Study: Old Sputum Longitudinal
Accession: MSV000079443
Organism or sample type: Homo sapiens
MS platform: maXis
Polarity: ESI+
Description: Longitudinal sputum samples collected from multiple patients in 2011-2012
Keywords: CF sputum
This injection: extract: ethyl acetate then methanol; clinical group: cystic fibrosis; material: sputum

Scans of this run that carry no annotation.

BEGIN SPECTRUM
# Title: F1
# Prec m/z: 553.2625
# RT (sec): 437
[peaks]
551.282 : 739 | 550.619 : 698 |
550.405 : 602 | 454.932 : 780 |
447.355 : 671 | 412.298 : 794 |
369.326 : 726 | 357.211 : 808 |
356.929 : 999 | 345.202 : 671 |
339.001 : 602 | 335.225 : 657 |
321.208 : 630 | 302.189 : 671 |
276.172 : 616 | 239.227 : 739 |
229.078 : 780 | 186.929 : 890 |
149.003 : 766 | 145.010 : 739 |
104.103 : 630 | 97.094 : 821
END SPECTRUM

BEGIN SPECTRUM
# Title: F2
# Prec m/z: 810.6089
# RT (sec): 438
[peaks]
749.493 : 309 | 696.073 : 314 |
691.190 : 293 | 628.561 : 309 |
627.539 : 534 | 625.519 : 267 |
556.156 : 293 | 484.022 : 272 |
477.848 : 261 | 379.159 : 246 |
373.163 : 241 | 339.302 : 261 |
310.989 : 241 | 287.241 : 298 |
226.963 : 267 | 207.994 : 314 |
184.189 : 267 | 184.069 : 999 |
168.060 : 251 | 166.868 : 235 |
145.190 : 309 | 124.995 : 288
END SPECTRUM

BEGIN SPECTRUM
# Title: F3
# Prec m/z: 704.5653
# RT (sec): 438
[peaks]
564.552 : 215 | 563.541 : 362 |
553.270 : 130 | 551.399 : 149 |
505.841 : 145 | 497.233 : 135 |
406.092 : 135 | 401.212 : 137 |
378.253 : 145 | 377.242 : 135 |
374.205 : 130 | 365.139 : 127 |
357.166 : 169 | 351.149 : 154 |
349.172 : 127 | 340.288 : 137 |
336.756 : 122 | 319.143 : 135 |
226.942 : 140 | 188.097 : 140 |
184.067 : 999 | 169.197 : 130
END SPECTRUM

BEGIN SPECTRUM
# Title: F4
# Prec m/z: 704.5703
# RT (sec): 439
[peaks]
660.292 : 190 | 565.560 : 131 |
563.534 : 549 | 561.528 : 158 |
442.274 : 161 | 403.766 : 139 |
396.230 : 136 | 376.312 : 146 |
341.306 : 148 | 339.288 : 213 |
338.277 : 134 | 319.193 : 141 |
263.237 : 139 | 234.210 : 166 |
214.983 : 166 | 208.214 : 168 |
185.073 : 173 | 184.069 : 999 |
183.884 : 131 | 155.173 : 129 |
142.812 : 131 | 138.045 : 143
END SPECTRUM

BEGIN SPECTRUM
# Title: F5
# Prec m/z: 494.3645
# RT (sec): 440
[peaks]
437.188 : 103 | 435.260 : 103 |
392.221 : 127 | 385.324 : 105 |
365.197 : 142 | 353.266 : 109 |
344.991 : 94 | 343.186 : 107 |
341.387 : 82 | 340.354 : 180 |
340.233 : 100 | 339.976 : 84 |
323.345 : 90 | 322.342 : 999 |
318.294 : 103 | 294.212 : 131 |
215.996 : 103 | 199.078 : 135 |
168.050 : 109 | 149.131 : 90 |
121.098 : 103 | 112.942 : 152
END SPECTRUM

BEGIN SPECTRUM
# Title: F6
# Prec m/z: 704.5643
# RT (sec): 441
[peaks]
564.549 : 179 | 563.537 : 317 |
388.887 : 114 | 377.249 : 193 |
377.233 : 233 | 365.189 : 128 |
353.264 : 116 | 340.017 : 133 |
339.316 : 112 | 337.276 : 119 |
256.267 : 130 | 228.079 : 109 |
226.939 : 126 | 192.061 : 121 |
184.068 : 999 | 183.940 : 112 |
178.116 : 128 | 173.077 : 154 |
124.995 : 144 | 116.063 : 119 |
101.091 : 128 | 72.008 : 109
END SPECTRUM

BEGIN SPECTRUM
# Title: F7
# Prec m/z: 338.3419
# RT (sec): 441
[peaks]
336.254 : 118 | 334.067 : 173 |
319.196 : 191 | 313.193 : 231 |
303.173 : 165 | 244.123 : 169 |
225.129 : 364 | 224.246 : 70 |
224.126 : 999 | 211.164 : 110 |
208.898 : 136 | 201.003 : 158 |
185.124 : 154 | 185.032 : 239 |
179.230 : 154 | 168.027 : 173 |
154.114 : 209 | 135.115 : 169 |
131.012 : 187 | 120.082 : 202 |
109.095 : 158 | 88.061 : 242
END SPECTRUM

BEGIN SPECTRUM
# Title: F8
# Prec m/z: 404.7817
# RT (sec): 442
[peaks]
378.354 : 459 | 369.219 : 423 |
341.218 : 549 | 337.196 : 999 |
320.192 : 459 | 309.195 : 441 |
305.241 : 810 | 304.199 : 486 |
292.893 : 432 | 275.141 : 549 |
274.159 : 531 | 248.065 : 414 |
227.140 : 459 | 192.086 : 558 |
175.948 : 441 | 168.052 : 441 |
160.109 : 630 | 155.007 : 468 |
151.015 : 450 | 147.892 : 567 |
96.015 : 450 | 95.078 : 495
END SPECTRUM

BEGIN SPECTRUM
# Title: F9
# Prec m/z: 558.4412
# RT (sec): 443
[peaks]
558.438 : 663 | 554.853 : 378 |
505.327 : 378 | 503.245 : 342 |
490.373 : 328 | 465.246 : 357 |
463.039 : 364 | 441.145 : 321 |
427.077 : 321 | 418.299 : 400 |
374.837 : 442 | 363.211 : 314 |
337.195 : 328 | 335.210 : 342 |
319.203 : 342 | 293.172 : 335 |
256.260 : 999 | 184.066 : 421 |
166.935 : 400 | 109.122 : 321 |
104.099 : 457 | 96.081 : 385
END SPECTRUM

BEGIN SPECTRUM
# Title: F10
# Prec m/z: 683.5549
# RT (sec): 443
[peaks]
646.403 : 149 | 641.098 : 149 |
619.417 : 184 | 602.262 : 155 |
509.872 : 141 | 435.410 : 115 |
414.317 : 132 | 399.278 : 118 |
371.282 : 144 | 359.165 : 138 |
357.140 : 141 | 355.270 : 129 |
354.269 : 379 | 353.263 : 999 |
349.202 : 129 | 344.190 : 115 |
299.185 : 144 | 250.172 : 155 |
246.826 : 187 | 217.939 : 132 |
187.956 : 126 | 184.070 : 129
END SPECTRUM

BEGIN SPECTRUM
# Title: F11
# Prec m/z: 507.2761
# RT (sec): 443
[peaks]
505.416 : 335 | 487.284 : 301 |
432.327 : 294 | 424.183 : 301 |
370.336 : 520 | 369.169 : 390 |
359.178 : 301 | 338.328 : 287 |
332.186 : 329 | 313.202 : 329 |
312.296 : 315 | 311.290 : 609 |
292.726 : 999 | 263.176 : 280 |
248.156 : 363 | 223.056 : 459 |
210.970 : 335 | 205.125 : 287 |
180.091 : 308 | 135.074 : 329 |
109.097 : 356 | 107.959 : 322
END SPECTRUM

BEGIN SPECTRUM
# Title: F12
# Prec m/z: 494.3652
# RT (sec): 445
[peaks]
491.364 : 228 | 480.252 : 261 |
478.175 : 228 | 434.256 : 255 |
433.270 : 300 | 424.318 : 244 |
388.246 : 272 | 381.161 : 228 |
340.351 : 339 | 340.296 : 244 |
323.349 : 533 | 322.344 : 999 |
321.236 : 294 | 303.190 : 350 |
292.100 : 255 | 287.180 : 244 |
224.866 : 355 | 212.995 : 255 |
209.188 : 222 | 191.934 : 283 |
154.935 : 328 | 133.058 : 222
END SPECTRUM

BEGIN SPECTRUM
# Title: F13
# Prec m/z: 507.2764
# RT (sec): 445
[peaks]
505.398 : 694 | 505.332 : 666 |
504.332 : 527 | 504.116 : 736 |
433.979 : 638 | 414.195 : 610 |
407.071 : 666 | 392.185 : 694 |
369.324 : 999 | 343.732 : 777 |
341.295 : 832 | 314.190 : 541 |
309.132 : 680 | 304.254 : 777 |
295.281 : 722 | 295.192 : 583 |
293.210 : 999 | 267.926 : 569 |
262.170 : 722 | 256.228 : 666 |
216.099 : 597 | 135.979 : 832
END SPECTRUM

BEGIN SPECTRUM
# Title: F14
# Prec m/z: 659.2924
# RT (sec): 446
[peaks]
659.288 : 999 | 643.599 : 61 |
541.230 : 59 | 514.181 : 56 |
442.190 : 63 | 422.169 : 55 |
405.271 : 67 | 392.311 : 59 |
389.672 : 65 | 389.253 : 108 |
381.300 : 84 | 379.286 : 56 |
377.221 : 55 | 369.728 : 55 |
353.236 : 60 | 338.277 : 63 |
323.190 : 55 | 323.140 : 63 |
314.201 : 60 | 279.169 : 55 |
184.083 : 56 | 184.065 : 70
END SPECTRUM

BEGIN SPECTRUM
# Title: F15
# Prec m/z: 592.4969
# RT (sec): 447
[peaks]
590.364 : 479 | 589.977 : 500 |
576.438 : 600 | 566.635 : 620 |
533.294 : 580 | 403.779 : 550 |
389.193 : 570 | 357.200 : 460 |
340.138 : 479 | 335.210 : 520 |
334.282 : 489 | 322.236 : 500 |
311.997 : 650 | 304.678 : 500 |
303.713 : 610 | 298.303 : 999 |
289.217 : 550 | 278.269 : 510 |
226.175 : 540 | 223.092 : 460 |
173.078 : 590 | 135.111 : 590
END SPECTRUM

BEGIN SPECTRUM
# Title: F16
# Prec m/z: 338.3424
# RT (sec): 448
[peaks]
336.252 : 217 | 331.218 : 169 |
313.253 : 178 | 313.203 : 239 |
307.232 : 221 | 285.215 : 156 |
227.014 : 213 | 226.134 : 269 |
225.128 : 239 | 224.126 : 999 |
219.131 : 221 | 196.088 : 187 |
187.168 : 252 | 182.113 : 178 |
172.032 : 161 | 168.024 : 204 |
154.053 : 191 | 150.095 : 252 |
135.118 : 195 | 111.114 : 243 |
109.093 : 374 | 89.046 : 152
END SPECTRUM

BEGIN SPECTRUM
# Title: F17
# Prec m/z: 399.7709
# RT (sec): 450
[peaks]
375.156 : 290 | 369.211 : 308 |
361.919 : 325 | 361.170 : 325 |
356.734 : 302 | 347.197 : 325 |
343.124 : 325 | 339.224 : 999 |
321.202 : 302 | 313.205 : 331 |
311.284 : 320 | 289.011 : 372 |
282.185 : 383 | 276.162 : 325 |
273.063 : 296 | 263.163 : 314 |
240.926 : 337 | 212.090 : 308 |
180.017 : 308 | 163.010 : 354 |
136.923 : 343 | 97.059 : 337
END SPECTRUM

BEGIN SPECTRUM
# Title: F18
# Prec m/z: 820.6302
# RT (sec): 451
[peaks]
757.550 : 353 | 714.529 : 287 |
562.315 : 293 | 520.502 : 251 |
501.528 : 251 | 498.761 : 281 |
447.275 : 293 | 430.289 : 251 |
409.137 : 275 | 369.181 : 245 |
353.259 : 263 | 352.836 : 233 |
352.403 : 239 | 340.292 : 287 |
276.930 : 251 | 204.086 : 233 |
185.072 : 251 | 184.069 : 999 |
182.183 : 251 | 147.112 : 227 |
135.113 : 335 | 120.958 : 341
END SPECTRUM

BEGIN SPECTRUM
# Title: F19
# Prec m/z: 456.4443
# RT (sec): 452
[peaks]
456.438 : 347 | 454.393 : 216 |
434.124 : 181 | 422.819 : 216 |
419.251 : 177 | 419.113 : 193 |
345.217 : 204 | 332.030 : 204 |
331.212 : 413 | 313.200 : 177 |
284.268 : 185 | 283.256 : 393 |
281.094 : 235 | 274.267 : 204 |
233.061 : 193 | 228.231 : 262 |
201.206 : 224 | 200.195 : 999 |
197.070 : 216 | 177.156 : 197 |
147.162 : 201 | 129.047 : 193
END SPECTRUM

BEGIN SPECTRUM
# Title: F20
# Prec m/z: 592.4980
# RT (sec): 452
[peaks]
592.493 : 999 | 465.341 : 212 |
457.188 : 194 | 454.147 : 184 |
435.123 : 240 | 369.211 : 194 |
335.215 : 180 | 322.221 : 219 |
321.205 : 198 | 319.150 : 194 |
298.346 : 187 | 298.302 : 727 |
297.693 : 208 | 255.869 : 180 |
255.150 : 212 | 245.106 : 173 |
184.073 : 208 | 177.108 : 212 |
167.970 : 180 | 152.005 : 244 |
150.088 : 198 | 116.112 : 191
END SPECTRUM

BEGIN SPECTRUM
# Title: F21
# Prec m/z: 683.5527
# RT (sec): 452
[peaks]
674.548 : 116 | 641.088 : 121 |
490.367 : 103 | 419.879 : 139 |
417.274 : 110 | 404.242 : 132 |
397.264 : 128 | 367.336 : 110 |
355.236 : 130 | 354.303 : 116 |
354.263 : 125 | 354.172 : 114 |
353.263 : 999 | 353.173 : 121 |
344.186 : 123 | 342.196 : 100 |
339.207 : 100 | 338.229 : 137 |
291.244 : 155 | 246.148 : 116 |
111.110 : 103 | 109.942 : 112
END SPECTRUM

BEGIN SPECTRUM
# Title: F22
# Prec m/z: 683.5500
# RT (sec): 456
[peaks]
642.084 : 79 | 626.229 : 73 |
495.389 : 70 | 419.749 : 69 |
416.762 : 73 | 397.237 : 73 |
394.229 : 68 | 392.272 : 74 |
368.283 : 70 | 355.272 : 100 |
354.267 : 415 | 353.928 : 68 |
353.263 : 999 | 353.217 : 69 |
333.209 : 66 | 333.166 : 70 |
324.160 : 83 | 292.008 : 72 |
264.265 : 68 | 262.251 : 72 |
165.847 : 70 | 111.036 : 73
END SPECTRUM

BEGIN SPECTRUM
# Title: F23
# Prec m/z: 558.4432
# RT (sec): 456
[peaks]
555.275 : 216 | 464.358 : 149 |
433.262 : 158 | 412.803 : 179 |
391.764 : 191 | 369.219 : 161 |
351.272 : 173 | 306.180 : 152 |
303.141 : 149 | 301.281 : 206 |
288.176 : 149 | 279.269 : 170 |
263.943 : 146 | 261.883 : 143 |
256.259 : 999 | 247.135 : 167 |
244.021 : 170 | 225.025 : 188 |
207.078 : 179 | 198.116 : 143 |
140.928 : 152 | 129.065 : 167
END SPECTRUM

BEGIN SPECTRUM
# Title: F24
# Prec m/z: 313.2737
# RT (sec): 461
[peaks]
301.063 : 188 | 294.967 : 478 |
230.073 : 535 | 205.011 : 738 |
198.125 : 825 | 197.132 : 999 |
194.113 : 565 | 167.118 : 203 |
167.004 : 579 | 135.032 : 767 |
121.109 : 130 | 100.041 : 550 |
99.035 : 651
END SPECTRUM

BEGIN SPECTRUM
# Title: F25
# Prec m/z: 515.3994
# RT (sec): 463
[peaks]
387.237 : 76 | 382.304 : 45 |
374.260 : 37 | 371.267 : 44 |
370.761 : 37 | 369.716 : 39 |
369.236 : 37 | 359.777 : 43 |
359.264 : 41 | 353.269 : 41 |
352.239 : 44 | 351.761 : 86 |
351.254 : 80 | 350.887 : 39 |
350.756 : 376 | 350.257 : 999 |
313.198 : 45 | 309.133 : 36 |
240.152 : 51 | 232.148 : 36 |
231.136 : 72 | 112.020 : 51
END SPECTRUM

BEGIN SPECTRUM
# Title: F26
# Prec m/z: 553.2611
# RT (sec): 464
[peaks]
553.254 : 999 | 551.356 : 168 |
482.125 : 168 | 478.325 : 269 |
456.891 : 158 | 439.163 : 168 |
433.175 : 174 | 399.214 : 199 |
372.261 : 218 | 371.237 : 174 |
369.338 : 209 | 367.200 : 161 |
331.210 : 215 | 325.200 : 180 |
320.200 : 164 | 308.255 : 187 |
295.186 : 209 | 281.147 : 177 |
259.135 : 155 | 256.273 : 212 |
234.098 : 190 | 231.088 : 177
END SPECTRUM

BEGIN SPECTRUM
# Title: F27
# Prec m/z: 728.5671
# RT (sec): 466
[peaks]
590.558 : 629 | 589.551 : 513 |
588.539 : 336 | 587.541 : 258 |
545.480 : 204 | 404.266 : 197 |
397.217 : 204 | 393.300 : 333 |
392.286 : 309 | 382.222 : 214 |
370.076 : 207 | 339.290 : 370 |
338.273 : 438 | 337.269 : 690 |
307.290 : 272 | 289.281 : 204 |
265.248 : 326 | 249.261 : 221 |
226.050 : 194 | 222.958 : 190 |
189.771 : 214 | 184.068 : 999
END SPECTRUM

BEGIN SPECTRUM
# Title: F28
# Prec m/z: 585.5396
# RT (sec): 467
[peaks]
582.866 : 156 | 582.346 : 136 |
527.342 : 166 | 516.335 : 136 |
489.826 : 173 | 431.177 : 141 |
421.239 : 134 | 405.287 : 156 |
370.181 : 146 | 329.245 : 139 |
317.117 : 149 | 313.267 : 134 |
306.262 : 171 | 305.262 : 475 |
304.258 : 999 | 287.019 : 141 |
285.686 : 136 | 285.296 : 139 |
277.175 : 161 | 275.122 : 129 |
257.265 : 129 | 256.252 : 156
END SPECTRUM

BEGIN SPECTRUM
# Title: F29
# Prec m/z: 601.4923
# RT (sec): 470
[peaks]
545.315 : 544 | 490.378 : 554 |
435.281 : 643 | 361.195 : 544 |
357.241 : 722 | 343.187 : 850 |
338.203 : 594 | 301.695 : 574 |
285.306 : 594 | 281.120 : 603 |
280.091 : 722 | 250.081 : 613 |
229.004 : 959 | 214.983 : 643 |
212.998 : 742 | 198.980 : 534 |
194.990 : 623 | 194.951 : 623 |
182.992 : 544 | 179.025 : 633 |
178.994 : 999 | 107.959 : 831
END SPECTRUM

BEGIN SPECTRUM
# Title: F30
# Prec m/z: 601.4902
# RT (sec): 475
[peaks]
601.482 : 859 | 543.385 : 326 |
521.756 : 259 | 516.330 : 231 |
499.317 : 267 | 420.259 : 227 |
337.202 : 999 | 325.227 : 243 |
319.190 : 330 | 310.015 : 247 |
283.085 : 283 | 281.107 : 283 |
268.151 : 251 | 268.085 : 354 |
267.109 : 310 | 267.080 : 310 |
249.079 : 334 | 212.963 : 231 |
201.023 : 259 | 198.990 : 458 |
194.992 : 263 | 178.997 : 482
END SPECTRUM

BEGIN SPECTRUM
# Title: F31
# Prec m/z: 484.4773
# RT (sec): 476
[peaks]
481.509 : 445 | 453.122 : 453 |
423.815 : 437 | 341.302 : 484 |
311.292 : 453 | 305.057 : 476 |
285.165 : 453 | 284.260 : 671 |
283.258 : 999 | 247.117 : 429 |
241.209 : 414 | 229.235 : 640 |
228.228 : 804 | 221.082 : 460 |
200.215 : 476 | 199.022 : 406 |
195.112 : 406 | 185.081 : 414 |
179.063 : 468 | 163.104 : 453 |
133.060 : 453 | 123.112 : 421
END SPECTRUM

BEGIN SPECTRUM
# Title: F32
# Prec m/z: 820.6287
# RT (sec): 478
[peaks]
820.637 : 180 | 818.607 : 110 |
817.603 : 103 | 762.496 : 108 |
681.579 : 112 | 607.306 : 128 |
577.514 : 103 | 554.244 : 105 |
553.245 : 105 | 489.307 : 108 |
479.481 : 108 | 425.175 : 112 |
421.357 : 134 | 421.258 : 186 |
397.221 : 99 | 377.759 : 108 |
337.213 : 130 | 295.200 : 103 |
291.058 : 105 | 185.074 : 110 |
184.069 : 999 | 120.075 : 134
END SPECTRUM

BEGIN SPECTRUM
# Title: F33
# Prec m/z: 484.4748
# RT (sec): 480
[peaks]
482.526 : 342 | 361.306 : 337 |
359.248 : 292 | 348.232 : 337 |
341.227 : 292 | 311.288 : 618 |
284.295 : 281 | 284.263 : 326 |
283.257 : 613 | 260.042 : 309 |
256.259 : 309 | 255.223 : 298 |
229.066 : 309 | 228.226 : 734 |
219.113 : 309 | 209.021 : 359 |
201.202 : 331 | 200.199 : 999 |
155.074 : 337 | 149.008 : 309 |
105.914 : 326 | 93.923 : 298
END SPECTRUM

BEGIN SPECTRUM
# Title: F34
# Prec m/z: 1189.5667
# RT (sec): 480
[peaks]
960.721 : 90 | 844.599 : 92 |
792.602 : 76 | 751.554 : 123 |
714.934 : 85 | 691.290 : 78 |
659.586 : 85 | 659.423 : 104 |
571.291 : 90 | 571.218 : 81 |
569.291 : 100 | 569.229 : 111 |
557.593 : 97 | 556.255 : 93 |
555.276 : 116 | 554.259 : 554 |
553.383 : 113 | 553.359 : 99 |
553.252 : 999 | 552.377 : 81 |
533.284 : 81 | 341.302 : 93
END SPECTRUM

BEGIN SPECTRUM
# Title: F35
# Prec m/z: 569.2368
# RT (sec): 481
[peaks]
567.364 : 320 | 477.788 : 267 |
398.320 : 204 | 390.273 : 200 |
368.230 : 264 | 329.171 : 746 |
327.160 : 687 | 316.278 : 208 |
313.187 : 412 | 301.692 : 238 |
280.207 : 200 | 279.191 : 654 |
278.174 : 397 | 277.172 : 999 |
259.933 : 223 | 258.018 : 219 |
242.246 : 238 | 221.108 : 212 |
213.111 : 215 | 205.185 : 219 |
178.145 : 197 | 130.996 : 230
END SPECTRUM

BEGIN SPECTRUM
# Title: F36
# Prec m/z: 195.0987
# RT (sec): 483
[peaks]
180.049 : 183 | 168.071 : 716 |
165.148 : 766 | 156.965 : 766 |
150.117 : 716 | 128.977 : 583 |
122.984 : 133 | 122.026 : 866 |
121.039 : 983 | 121.021 : 766 |
101.941 : 866 | 99.023 : 999 |
95.041 : 832
END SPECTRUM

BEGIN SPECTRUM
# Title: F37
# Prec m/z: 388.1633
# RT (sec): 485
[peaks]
385.341 : 164 | 377.150 : 137 |
374.887 : 198 | 368.138 : 140 |
367.146 : 217 | 366.141 : 166 |
365.148 : 394 | 360.895 : 188 |
359.271 : 159 | 356.234 : 174 |
356.144 : 370 | 354.779 : 140 |
338.222 : 159 | 338.090 : 217 |
331.206 : 145 | 319.197 : 196 |
313.212 : 143 | 262.025 : 159 |
189.160 : 248 | 161.124 : 283 |
149.020 : 330 | 147.112 : 999
END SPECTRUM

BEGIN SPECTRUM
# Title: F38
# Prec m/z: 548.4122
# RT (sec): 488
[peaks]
548.412 : 283 | 530.396 : 212 |
482.308 : 160 | 474.374 : 250 |
437.212 : 299 | 394.405 : 288 |
392.265 : 273 | 390.258 : 167 |
378.403 : 172 | 377.395 : 464 |
376.393 : 999 | 376.337 : 148 |
296.161 : 153 | 277.139 : 191 |
211.061 : 144 | 209.045 : 519 |
208.973 : 141 | 193.050 : 158 |
183.167 : 148 | 181.188 : 155 |
121.010 : 148 | 104.999 : 172
END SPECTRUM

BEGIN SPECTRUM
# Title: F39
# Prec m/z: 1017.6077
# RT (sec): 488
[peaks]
774.548 : 64 | 677.297 : 82 |
661.289 : 96 | 660.284 : 397 |
659.546 : 70 | 659.286 : 999 |
659.158 : 62 | 626.892 : 61 |
606.552 : 63 | 528.819 : 65 |
525.179 : 75 | 504.688 : 63 |
476.167 : 65 | 434.303 : 76 |
385.134 : 62 | 383.295 : 69 |
383.126 : 74 | 381.290 : 166 |
379.311 : 60 | 329.158 : 63 |
283.042 : 71 | 229.105 : 67
END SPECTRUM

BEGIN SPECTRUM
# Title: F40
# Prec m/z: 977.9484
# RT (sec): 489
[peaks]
827.492 : 333 | 678.317 : 320 |
661.320 : 333 | 660.298 : 526 |
659.287 : 766 | 619.522 : 420 |
569.201 : 353 | 561.391 : 453 |
552.307 : 373 | 504.326 : 313 |
485.332 : 486 | 450.323 : 346 |
381.294 : 340 | 366.134 : 599 |
360.324 : 320 | 360.094 : 360 |
343.113 : 326 | 341.325 : 333 |
341.297 : 999 | 337.264 : 393 |
335.126 : 333 | 219.172 : 346
END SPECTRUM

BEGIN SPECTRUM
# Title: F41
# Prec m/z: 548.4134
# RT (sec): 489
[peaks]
531.389 : 249 | 530.393 : 375 |
504.351 : 239 | 489.320 : 249 |
475.378 : 211 | 474.373 : 297 |
468.785 : 218 | 396.409 : 252 |
395.406 : 610 | 394.403 : 651 |
377.402 : 290 | 376.389 : 999 |
337.196 : 269 | 303.055 : 225 |
293.136 : 235 | 266.277 : 222 |
225.001 : 239 | 165.082 : 300 |
155.002 : 552 | 142.019 : 235 |
119.077 : 280 | 97.096 : 208
END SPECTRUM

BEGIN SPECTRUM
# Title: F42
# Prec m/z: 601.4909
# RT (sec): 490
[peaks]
599.359 : 606 | 449.192 : 273 |
435.269 : 288 | 385.235 : 293 |
372.771 : 278 | 362.169 : 378 |
285.077 : 273 | 283.109 : 328 |
283.074 : 283 | 281.109 : 507 |
265.071 : 442 | 256.978 : 363 |
249.074 : 482 | 228.994 : 999 |
213.002 : 954 | 210.986 : 596 |
198.985 : 502 | 197.008 : 507 |
196.975 : 283 | 194.991 : 606 |
181.976 : 353 | 178.995 : 383
END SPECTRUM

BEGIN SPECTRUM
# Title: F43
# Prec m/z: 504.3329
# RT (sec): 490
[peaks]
504.328 : 999 | 502.323 : 237 |
458.525 : 217 | 444.298 : 265 |
432.778 : 245 | 427.246 : 229 |
395.055 : 209 | 393.209 : 371 |
392.201 : 328 | 339.218 : 205 |
305.735 : 217 | 301.212 : 201 |
263.099 : 229 | 257.194 : 233 |
252.125 : 225 | 235.021 : 209 |
219.013 : 233 | 210.133 : 225 |
200.203 : 233 | 180.110 : 237 |
177.103 : 241 | 107.076 : 249
END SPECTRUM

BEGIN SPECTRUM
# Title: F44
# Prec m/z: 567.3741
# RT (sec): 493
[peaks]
542.800 : 101 | 536.385 : 109 |
530.077 : 114 | 527.342 : 142 |
509.324 : 116 | 478.325 : 140 |
464.346 : 156 | 423.394 : 145 |
412.763 : 120 | 331.179 : 97 |
329.171 : 603 | 327.158 : 999 |
314.200 : 162 | 312.239 : 118 |
279.187 : 423 | 278.174 : 199 |
277.174 : 946 | 242.984 : 96 |
241.974 : 97 | 216.093 : 109 |
195.098 : 123 | 166.088 : 101
END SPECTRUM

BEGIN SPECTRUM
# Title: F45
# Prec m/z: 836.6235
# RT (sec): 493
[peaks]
834.583 : 161 | 767.565 : 110 |
653.560 : 114 | 652.541 : 285 |
651.541 : 168 | 602.525 : 103 |
575.508 : 157 | 569.352 : 114 |
539.320 : 141 | 483.195 : 105 |
479.141 : 132 | 476.379 : 103 |
441.266 : 122 | 399.226 : 110 |
391.791 : 172 | 384.290 : 134 |
267.268 : 118 | 184.067 : 999 |
160.936 : 110 | 119.942 : 130 |
107.082 : 103 | 99.003 : 112
END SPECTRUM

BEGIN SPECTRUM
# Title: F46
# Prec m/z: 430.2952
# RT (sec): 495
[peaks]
430.292 : 430 | 428.414 : 324 |
387.315 : 331 | 385.266 : 298 |
342.719 : 364 | 338.218 : 417 |
319.172 : 721 | 318.161 : 609 |
314.208 : 284 | 313.194 : 999 |
311.200 : 463 | 310.951 : 324 |
302.093 : 284 | 286.177 : 370 |
283.256 : 311 | 258.140 : 351 |
257.242 : 331 | 232.014 : 351 |
183.941 : 357 | 161.022 : 404 |
156.169 : 410 | 130.128 : 291
END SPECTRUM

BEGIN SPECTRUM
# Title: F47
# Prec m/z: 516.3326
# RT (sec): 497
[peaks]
516.327 : 999 | 478.323 : 155 |
465.351 : 184 | 457.306 : 191 |
456.300 : 473 | 404.198 : 440 |
375.269 : 153 | 371.217 : 144 |
345.193 : 213 | 344.181 : 364 |
331.207 : 338 | 295.191 : 160 |
266.135 : 637 | 250.125 : 146 |
249.131 : 224 | 248.127 : 599 |
230.111 : 209 | 220.129 : 222 |
203.120 : 149 | 202.120 : 215 |
195.173 : 151 | 137.058 : 164
END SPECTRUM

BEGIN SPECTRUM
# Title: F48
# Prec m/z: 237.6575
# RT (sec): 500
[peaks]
229.081 : 223 | 224.151 : 87 |
224.127 : 456 | 219.175 : 130 |
217.138 : 217 | 174.997 : 250 |
172.970 : 206 | 167.015 : 271 |
154.080 : 244 | 153.106 : 348 |
149.010 : 201 | 144.161 : 223 |
137.959 : 206 | 135.118 : 353 |
131.968 : 201 | 130.995 : 999 |
114.055 : 255 | 113.054 : 228 |
112.982 : 38 | 109.097 : 239 |
98.970 : 342 | 53.070 : 266
END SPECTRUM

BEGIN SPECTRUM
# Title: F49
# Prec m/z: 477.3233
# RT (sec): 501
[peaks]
477.317 : 700 | 474.345 : 278 |
442.320 : 283 | 383.180 : 353 |
365.185 : 454 | 364.179 : 272 |
363.168 : 443 | 341.223 : 278 |
309.122 : 278 | 307.106 : 999 |
295.186 : 267 | 293.162 : 272 |
252.046 : 320 | 251.040 : 769 |
243.111 : 337 | 227.070 : 272 |
196.964 : 267 | 171.061 : 320 |
136.998 : 299 | 121.058 : 326 |
121.004 : 331 | 95.006 : 262
END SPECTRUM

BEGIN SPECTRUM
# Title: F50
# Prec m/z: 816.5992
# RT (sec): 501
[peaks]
782.594 : 82 | 759.538 : 128 |
757.507 : 69 | 633.498 : 69 |
629.543 : 155 | 627.535 : 104 |
475.277 : 73 | 460.247 : 98 |
408.208 : 164 | 404.274 : 75 |
400.157 : 75 | 394.292 : 71 |
342.306 : 128 | 339.122 : 73 |
264.268 : 86 | 185.070 : 207 |
184.067 : 999 | 182.809 : 68 |
175.144 : 69 | 155.168 : 69 |
106.053 : 75 | 91.108 : 68
END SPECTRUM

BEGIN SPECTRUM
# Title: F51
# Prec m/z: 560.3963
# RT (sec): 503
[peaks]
560.394 : 999 | 557.533 : 316 |
498.290 : 242 | 448.267 : 355 |
392.237 : 251 | 385.962 : 264 |
369.345 : 272 | 350.788 : 303 |
283.116 : 234 | 282.303 : 255 |
281.294 : 225 | 263.286 : 225 |
254.136 : 251 | 240.025 : 229 |
239.086 : 307 | 236.125 : 281 |
218.133 : 246 | 215.111 : 225 |
197.073 : 394 | 192.108 : 225 |
179.069 : 285 | 158.089 : 294
END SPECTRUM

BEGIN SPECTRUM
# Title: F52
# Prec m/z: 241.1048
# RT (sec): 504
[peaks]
228.064 : 414 | 226.142 : 414 |
223.119 : 323 | 211.115 : 424 |
166.121 : 525 | 165.064 : 535 |
153.037 : 424 | 145.097 : 343 |
133.076 : 404 | 130.995 : 999 |
111.110 : 383 | 98.970 : 605
END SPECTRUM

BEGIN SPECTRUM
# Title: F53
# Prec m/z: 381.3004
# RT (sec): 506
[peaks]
359.239 : 554 | 341.233 : 351 |
337.198 : 382 | 324.235 : 351 |
323.221 : 468 | 297.189 : 421 |
294.144 : 476 | 241.102 : 343 |
223.053 : 421 | 216.781 : 507 |
214.083 : 375 | 211.147 : 507 |
206.098 : 421 | 180.974 : 460 |
130.995 : 999 | 124.010 : 375 |
121.056 : 375 | 120.949 : 382 |
112.980 : 336 | 109.097 : 336 |
98.970 : 336 | 77.062 : 351
END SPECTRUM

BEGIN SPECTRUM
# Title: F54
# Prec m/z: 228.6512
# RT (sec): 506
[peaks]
227.136 : 284 | 212.128 : 207 |
211.118 : 219 | 199.098 : 278 |
197.109 : 301 | 188.100 : 278 |
184.098 : 248 | 171.039 : 367 |
167.066 : 284 | 167.017 : 260 |
158.085 : 272 | 154.050 : 165 |
150.083 : 278 | 149.006 : 845 |
137.132 : 290 | 130.997 : 999 |
115.015 : 130 | 114.923 : 71 |
112.986 : 360 | 111.106 : 296 |
102.051 : 219 | 98.964 : 236
END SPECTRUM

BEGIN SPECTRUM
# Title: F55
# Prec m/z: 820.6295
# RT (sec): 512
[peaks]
820.618 : 297 | 818.592 : 111 |
817.506 : 111 | 816.591 : 100 |
766.489 : 104 | 759.525 : 104 |
757.570 : 82 | 756.543 : 100 |
665.501 : 79 | 638.838 : 70 |
607.188 : 80 | 474.844 : 67 |
362.858 : 70 | 322.225 : 79 |
274.268 : 75 | 185.073 : 194 |
184.069 : 999 | 180.917 : 75 |
162.949 : 69 | 144.970 : 76 |
122.070 : 67 | 48.061 : 71
END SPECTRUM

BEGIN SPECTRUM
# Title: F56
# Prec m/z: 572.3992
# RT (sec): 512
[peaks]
570.387 : 199 | 527.334 : 189 |
461.277 : 132 | 420.420 : 175 |
403.431 : 130 | 403.127 : 114 |
376.703 : 108 | 335.017 : 134 |
331.204 : 166 | 331.169 : 233 |
329.171 : 999 | 320.983 : 108 |
313.178 : 179 | 280.189 : 213 |
279.189 : 660 | 266.138 : 303 |
264.271 : 160 | 254.064 : 110 |
230.115 : 106 | 222.151 : 108 |
219.201 : 122 | 182.048 : 128
END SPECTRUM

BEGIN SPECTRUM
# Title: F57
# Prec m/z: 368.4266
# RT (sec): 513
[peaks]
368.422 : 999 | 347.242 : 178 |
329.129 : 181 | 322.125 : 125 |
316.929 : 156 | 309.143 : 167 |
296.184 : 192 | 284.288 : 144 |
267.190 : 153 | 267.086 : 130 |
255.194 : 159 | 215.129 : 125 |
212.986 : 161 | 201.005 : 139 |
182.992 : 127 | 176.941 : 164 |
173.125 : 127 | 163.144 : 125 |
161.191 : 127 | 161.128 : 108 |
160.936 : 113 | 123.167 : 141
END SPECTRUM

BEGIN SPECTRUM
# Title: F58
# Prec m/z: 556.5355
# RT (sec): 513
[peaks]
556.530 : 999 | 505.139 : 121 |
504.342 : 158 | 494.496 : 195 |
446.275 : 115 | 370.761 : 131 |
339.213 : 125 | 331.150 : 113 |
313.152 : 190 | 300.286 : 575 |
283.261 : 686 | 272.253 : 197 |
257.204 : 117 | 256.276 : 145 |
254.145 : 147 | 239.046 : 111 |
236.123 : 150 | 223.128 : 133 |
219.101 : 123 | 179.060 : 111 |
174.930 : 115 | 151.108 : 119
END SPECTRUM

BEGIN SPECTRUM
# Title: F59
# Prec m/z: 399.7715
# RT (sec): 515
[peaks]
397.324 : 446 | 385.141 : 246 |
383.265 : 256 | 380.229 : 271 |
376.653 : 256 | 376.321 : 348 |
357.225 : 743 | 349.238 : 328 |
340.223 : 446 | 339.216 : 999 |
338.727 : 323 | 331.237 : 343 |
324.733 : 287 | 322.214 : 271 |
321.208 : 379 | 285.128 : 328 |
283.119 : 266 | 275.696 : 271 |
185.002 : 302 | 180.995 : 241 |
159.026 : 271 | 157.097 : 266
END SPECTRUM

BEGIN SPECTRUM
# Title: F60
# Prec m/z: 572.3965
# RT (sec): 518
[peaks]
572.388 : 999 | 570.530 : 144 |
569.382 : 151 | 527.344 : 122 |
512.365 : 207 | 509.513 : 111 |
460.259 : 379 | 402.410 : 195 |
401.244 : 106 | 332.164 : 111 |
330.174 : 202 | 329.172 : 279 |
290.284 : 107 | 280.192 : 144 |
279.190 : 668 | 278.181 : 169 |
266.132 : 104 | 248.123 : 273 |
202.116 : 176 | 193.124 : 116 |
181.081 : 122 | 105.037 : 111
END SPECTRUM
